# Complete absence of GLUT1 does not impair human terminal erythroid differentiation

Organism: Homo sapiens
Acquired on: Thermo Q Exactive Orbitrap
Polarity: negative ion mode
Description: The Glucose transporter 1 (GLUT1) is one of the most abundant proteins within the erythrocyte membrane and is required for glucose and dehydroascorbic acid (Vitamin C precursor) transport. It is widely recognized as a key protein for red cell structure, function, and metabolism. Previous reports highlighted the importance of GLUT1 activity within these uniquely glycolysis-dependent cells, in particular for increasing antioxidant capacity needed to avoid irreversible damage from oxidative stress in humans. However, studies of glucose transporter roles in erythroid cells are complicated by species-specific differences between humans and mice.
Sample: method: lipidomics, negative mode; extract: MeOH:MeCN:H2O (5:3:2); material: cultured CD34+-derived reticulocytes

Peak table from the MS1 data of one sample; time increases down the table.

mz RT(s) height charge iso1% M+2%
242.1396 76 1.0e4 - - -
683.2679 76 9.7e3 - - -
275.1656 76 7.9e4 1 20 -
203.0287 76 3.1e4 - - -
162.9389 76 1.6e4 - - -
265.1809 76 1.5e4 - - -
483.1518 76 1.3e4 - - -
267.1352 76 1.1e4 - - -
261.1502 76 1.0e4 - - -
255.2188 76 8.3e3 - - -
281.1759 77 1.5e4 - - -
298.0466 77 1.0e4 - - -
235.1449 77 9.7e3 - - -
178.0866 77 9.7e3 - - -
198.0879 77 9.2e3 - - -
315.1817 77 9.0e3 - - -
241.0719 77 2.6e4 - - -
285.2072 77 2.4e4 - - -
610.3365 77 2.1e4 - - -
269.1314 77 2.0e4 - - -
222.0769 77 1.8e4 - - -
235.1198 77 1.1e4 - - -
815.1798 77 8.6e3 - - -
279.1604 78 1.5e4 - - -
229.1806 78 1.2e4 - - -
894.1566 78 9.9e3 - - -
785.1731 78 4.8e4 - - -
313.2387 78 3.3e4 - - -
373.1424 78 3.0e4 - - -
333.2074 78 1.7e4 - - -
245.1400 78 9.5e3 - - -
282.2520 78 1.2e4 - - -
267.1715 79 1.4e4 - - -
205.1592 79 9.7e3 - - -
166.0626 79 8.1e4 - - -
151.0390 79 3.6e4 - - -
243.1964 79 2.9e4 - - -
157.0347 79 2.8e4 - - -
155.0702 79 2.1e4 - - -
167.0704 79 2.0e4 - - -
187.1332 79 1.7e4 - - -
299.1657 79 1.7e4 - - -
171.0767 79 1.3e4 - - -
257.1397 79 1.1e4 - - -
174.0011 79 9.3e3 - - -
188.0922 79 8.8e3 - - -
475.2009 80 4.2e4 - - -
168.0017 80 3.1e4 - - -
238.9125 80 2.0e4 - - -
237.9730 80 1.6e4 - - -
448.3070 80 6.5e4 1 27 -
215.1647 80 2.3e4 - - -
817.1573 80 1.2e4 - - -
287.1511 80 1.1e4 - - -
193.0863 81 7.1e4 - - -
1115.2129 81 1.4e4 - - -
335.2230 81 1.4e4 - - -
353.2336 81 1.3e4 - - -
876.1464 81 1.2e4 - - -
251.1290 81 1.1e4 - - -
251.1652 81 1.0e4 - - -
242.1840 81 1.0e4 - - -
283.2280 81 8.2e3 - - -
243.1600 81 3.7e4 - - -
182.0087 81 1.7e4 - - -
339.1637 81 9.1e3 - - -
227.0925 81 8.1e3 - - -
267.1967 81 3.2e4 - - -
322.1777 81 9.7e3 - - -
267.1603 81 9.2e3 - - -
206.1293 81 9.1e3 - - -
349.2021 82 1.8e4 - - -
273.1353 82 1.1e4 - - -
238.9479 82 8.1e3 - - -
394.9758 82 2.3e4 - - -
315.1970 82 2.0e4 - - -
200.1286 82 1.3e4 - - -
235.9860 82 1.1e4 - - -
201.0346 82 9.9e3 - - -
167.1180 82 8.6e3 - - -
199.1154 83 4.6e4 - - -
180.9227 83 3.4e4 - - -
862.4569 83 1.9e4 - - -
168.0769 83 1.1e4 - - -
247.1702 83 1.4e5 1 20 -
992.5174 83 2.0e4 - - -
219.0067 83 1.9e4 - - -
875.1459 83 1.9e4 - - -
246.1248 83 1.0e4 - - -
144.0444 83 9.7e3 - - -
201.0765 83 9.6e3 - - -
335.9749 83 9.1e3 - - -
255.1966 83 9.3e4 1 17 -
217.0866 83 8.1e4 - - -
295.1089 83 6.9e4 - - -
411.2389 83 4.7e4 - - -
474.2347 83 1.8e4 - - -
369.9250 83 8.9e3 - - -
283.1107 84 2.8e4 - - -
815.1793 84 1.3e4 - - -
244.1553 84 1.2e4 - - -
237.9781 84 1.1e4 - - -
234.9634 84 1.0e4 - - -
238.0940 84 9.0e3 - - -
158.0893 84 8.8e3 - - -
177.0912 84 6.7e4 - - -
201.0152 84 1.2e4 - - -
216.9918 84 1.2e4 - - -
298.0466 84 1.1e4 - - -
186.1209 84 1.0e4 - - -
208.9496 85 4.4e4 - - -
191.1070 85 3.7e4 - - -
250.1564 85 1.5e4 - - -
167.0897 85 1.2e4 - - -
243.1348 85 8.4e3 - - -
497.1674 85 1.1e5 1 25 -
846.4229 85 3.1e4 1 50 -
249.0776 85 1.6e4 - - -
299.0265 85 1.3e4 - - -
179.0930 85 1.2e4 - - -
393.9627 85 1.2e4 - - -
1158.1674 85 8.9e3 - - -
237.9500 85 8.4e3 - - -
308.1617 85 8.3e3 - - -
445.1867 86 5.3e4 1 24 -
249.1859 86 2.3e4 - - -
168.9885 86 1.7e4 - - -
376.9875 86 1.4e4 - - -
235.9638 86 1.2e4 - - -
212.9100 86 1.0e4 - - -
265.1558 86 9.5e3 - - -
258.9007 86 8.7e3 - - -
418.1951 86 8.3e3 - - -
252.1353 86 8.0e3 - - -
199.0790 86 1.9e4 - - -
242.1395 86 1.3e4 - - -
203.9994 86 1.3e4 - - -
309.1711 87 1.1e5 1 16 -
471.2599 87 3.9e4 - - -
367.1761 87 1.7e4 - - -
253.1556 87 1.1e4 - - -
269.1759 87 1.1e4 - - -
367.2126 87 5.7e4 - - -
243.9529 87 2.7e4 - - -
253.1809 87 2.3e4 - - -
474.2344 87 2.1e4 - - -
177.9674 87 1.6e4 - - -
270.2521 87 1.5e4 - - -
257.2120 87 1.5e4 - - -
371.0660 87 1.5e4 - - -
270.2155 87 1.3e4 - - -
314.0783 87 1.2e4 - - -
392.9652 87 9.5e3 - - -
190.9852 88 3.4e4 - - -
323.1866 88 2.0e4 - - -
283.1917 88 1.6e4 - - -
312.2262 88 4.3e4 - - -
220.9955 88 3.6e4 - - -
214.1444 88 1.6e4 - - -
359.0149 88 1.6e4 - - -
146.0237 88 1.5e4 - - -
411.2387 88 1.2e4 - - -
341.1794 88 1.2e4 - - -
172.1415 88 3.4e4 - - -
271.9406 88 2.5e4 - - -
250.1449 88 2.1e4 - - -
305.1976 88 1.6e4 - - -
380.2572 88 1.5e4 - - -
383.1093 88 1.2e4 - - -
191.9831 89 1.3e5 - - -
157.0972 89 6.4e4 - - -
335.2226 89 5.1e4 - - -
221.1542 89 4.1e4 - - -
236.9916 89 3.2e4 - - -
176.9593 89 2.4e4 - - -
145.0859 89 2.3e4 - - -
194.9051 90 1.1e5 - - -
161.9126 90 6.7e4 - - -
220.1465 91 1.1e5 - - -
160.9344 91 5.5e4 - - -
150.0549 92 2.8e4 - - -
156.0655 92 2.6e4 - - -
175.9615 92 2.0e4 - - -
135.0439 93 4.3e4 - - -
183.1382 93 3.9e4 - - -
192.1137 93 2.4e4 - - -
257.1757 93 3.5e4 - - -
182.9206 93 2.6e4 - - -
162.8924 93 2.5e4 - - -
222.1244 93 2.4e4 - - -
148.0505 93 1.7e4 - - -
213.9077 93 1.5e4 - - -
237.9723 93 1.4e4 - - -
131.0602 93 1.4e4 - - -
169.0609 93 1.2e4 - - -
333.2070 94 5.7e4 - - -
253.1809 94 1.8e4 - - -
177.9673 94 1.7e4 - - -
192.9808 94 1.5e4 - - -
236.9767 94 1.4e5 - - -
380.2807 94 6.1e4 - - -
267.1137 94 4.5e4 - - -
439.3179 94 2.9e4 - - -
325.1192 94 2.9e4 - - -
187.0091 94 1.8e4 - - -
164.0707 94 1.5e4 - - -
159.0655 94 1.3e4 - - -
477.2128 94 1.3e4 - - -
196.1085 94 1.2e4 - - -
893.1544 94 1.0e4 - - -
182.1178 94 1.0e4 - - -
218.0059 95 1.0e5 - - -
793.3805 95 2.6e4 1 52 -
234.1578 95 1.9e4 - - -
234.1247 95 1.8e4 - - -
177.8591 95 1.8e4 - - -
206.0930 95 1.7e4 - - -
250.1195 95 1.4e4 - - -
1159.1655 95 1.3e4 - - -
137.0344 95 9.6e3 - - -
422.2677 95 3.1e4 - - -
166.0976 95 2.0e4 - - -
299.2225 95 1.9e4 - - -
225.1241 95 1.9e4 - - -
180.0771 95 1.1e4 - - -
168.1133 95 1.1e4 - - -
180.1134 95 9.9e3 - - -
237.9780 96 1.6e4 - - -
373.0453 96 1.6e4 - - -
199.1082 96 1.3e4 - - -
212.8489 96 9.4e3 - - -
253.1422 96 5.0e4 - - -
256.2000 96 1.4e4 - - -
213.1239 96 1.4e4 - - -
1158.1669 96 1.4e4 - - -
267.1713 96 1.3e4 - - -
177.0912 96 1.1e4 - - -
146.0811 96 1.1e4 - - -
320.2232 96 5.6e4 - - -
271.1916 96 1.9e4 - - -
225.1604 96 1.3e4 - - -
513.3067 97 2.5e4 - - -
299.0062 97 2.1e4 - - -
162.0662 97 1.5e4 - - -
150.0008 97 1.3e4 - - -
167.0897 97 1.1e4 - - -
866.5389 97 6.5e4 1 59 -
228.9789 97 2.3e4 - - -
238.9125 97 2.0e4 - - -
394.2354 97 1.3e4 - - -
162.9389 97 1.1e4 - - -
158.8921 97 1.1e4 - - -
148.9690 97 1.0e4 - - -
309.1527 98 4.3e4 - - -
191.1070 98 3.2e4 - - -
229.1805 98 1.9e4 - - -
160.8917 98 1.7e4 - - -
194.0929 98 1.5e4 - - -
237.9733 98 1.4e4 - - -
243.1239 98 1.2e4 - - -
164.8945 98 1.1e4 - - -
462.9634 98 4.6e4 - - -
295.1373 98 2.7e4 - - -
174.1127 98 1.7e4 - - -
178.9718 98 1.4e4 - - -
926.0106 98 1.4e4 - - -
153.0910 98 1.3e4 - - -
593.2404 98 1.3e4 - - -
218.8760 98 1.3e4 - - -
275.1655 98 1.4e5 1 18 -
418.9735 98 8.1e4 - - -
392.9765 98 3.9e4 - - -
220.9955 98 3.8e4 - - -
277.6614 98 3.3e4 - - -
345.2071 98 2.9e4 - - -
283.1549 98 2.6e4 - - -
179.0553 98 2.1e4 - - -
279.1604 98 1.6e4 - - -
175.0868 98 1.5e4 - - -
969.1904 98 1.3e4 - - -
195.0769 98 9.5e3 - - -
211.5548 98 9.4e3 - - -
399.9796 98 9.4e3 - - -
277.2313 99 1.4e4 - - -
189.9788 99 8.9e3 - - -
211.9460 99 8.2e3 - - -
207.1384 99 2.8e4 - - -
236.1404 99 2.4e4 - - -
166.0395 99 1.1e4 - - -
255.1602 99 1.0e4 - - -
451.3067 100 4.9e4 - - -
223.1700 100 3.4e4 - - -
276.6981 100 2.3e4 - - -
149.0597 100 1.8e4 - - -
201.0151 100 1.1e4 - - -
180.9227 100 3.4e4 - - -
223.1084 100 1.4e4 - - -
227.9895 100 1.2e4 - - -
267.2329 100 1.2e4 - - -
1178.1765 100 1.1e4 - - -
335.2229 100 3.1e4 - - -
170.8323 100 1.4e4 - - -
201.0346 100 9.7e3 - - -
198.0765 100 8.7e3 - - -
201.9053 101 1.5e4 - - -
197.0813 101 1.2e4 - - -
315.1967 101 7.6e4 - - -
211.1446 101 2.8e4 - - -
373.0457 101 2.0e4 - - -
179.0704 101 1.8e4 - - -
209.0927 101 1.8e4 - - -
1028.1564 101 1.6e4 - - -
893.1558 101 1.6e4 - - -
223.0195 101 1.6e4 - - -
177.0912 101 1.3e4 - - -
197.1289 102 3.2e4 - - -
224.1405 102 2.2e4 - - -
161.0710 102 1.9e4 - - -
204.0258 102 1.8e4 - - -
214.1444 102 1.7e4 - - -
346.0557 102 1.7e4 - - -
202.1078 102 1.6e4 - - -
141.0545 102 1.5e4 - - -
318.9740 102 1.5e4 - - -
309.2072 102 1.3e4 - - -
218.9987 102 1.3e4 - - -
163.0603 102 1.3e4 - - -
369.9245 102 1.2e4 - - -
198.0878 102 1.1e4 - - -
253.1556 102 1.1e4 - - -
396.0636 103 8.4e4 - - -
493.2216 103 8.0e4 - - -
512.1827 103 7.1e4 - - -
485.2761 103 6.5e4 - - -
495.1696 103 5.0e4 - - -
487.2540 103 5.0e4 - - -
394.4199 103 4.1e4 - - -
555.2267 103 4.1e4 - - -
511.1842 103 3.9e4 - - -
395.0265 103 3.9e4 - - -
516.2442 103 3.9e4 - - -
594.3413 103 3.4e4 - - -
483.2594 103 3.0e4 - - -
174.9916 103 2.9e4 - - -
157.0346 103 2.7e4 - - -
169.1224 103 2.6e4 - - -
197.1176 103 2.6e4 - - -
519.2592 103 2.2e4 - - -
185.0923 103 2.1e4 - - -
210.1243 103 2.0e4 - - -
229.1085 103 1.9e4 - - -
135.0552 103 1.9e4 - - -
155.1067 103 1.9e4 - - -
370.9229 103 1.8e4 - - -
211.9187 103 1.8e4 - - -
239.1398 103 1.8e4 - - -
490.2296 103 1.8e4 - - -
203.9994 103 1.7e4 - - -
224.0316 103 1.7e4 - - -
1067.1712 103 1.6e4 - - -
222.9519 103 1.6e4 - - -
377.9856 103 1.6e4 - - -
376.9873 103 1.6e4 - - -
140.0817 103 1.6e4 - - -
243.1240 103 1.5e4 - - -
250.1195 103 1.4e4 - - -
393.9627 103 1.4e4 - - -
237.9501 103 1.4e4 - - -
325.2386 103 1.4e4 - - -
367.2125 103 1.2e4 - - -
273.1348 103 1.2e4 - - -
231.1242 103 1.2e4 - - -
401.3020 103 1.1e5 1 31 -
283.1372 103 9.2e4 - - -
240.9685 103 3.3e4 - - -
283.0285 103 3.0e4 - - -
237.9733 103 2.5e4 - - -
138.0184 103 2.1e4 - - -
152.0818 103 2.0e4 - - -
875.1452 103 1.9e4 - - -
343.1913 103 1.8e4 - - -
235.9609 103 1.7e4 - - -
1175.1789 103 1.6e4 - - -
307.0778 103 1.5e4 - - -
188.0822 103 1.5e4 - - -
293.2122 103 1.4e4 - - -
139.0501 103 1.4e4 - - -
242.0052 103 1.3e4 - - -
392.9649 103 1.1e4 - - -
456.2241 104 6.6e4 - - -
236.1050 104 3.9e4 - - -
190.0978 104 3.8e4 - - -
337.2385 104 2.5e4 - - -
202.9868 104 2.4e4 - - -
1116.2117 104 1.7e4 - - -
245.1503 104 1.5e4 - - -
196.0972 104 1.4e4 - - -
926.5131 104 1.3e4 - - -
134.0347 104 1.3e4 - - -
289.0870 104 1.4e4 - - -
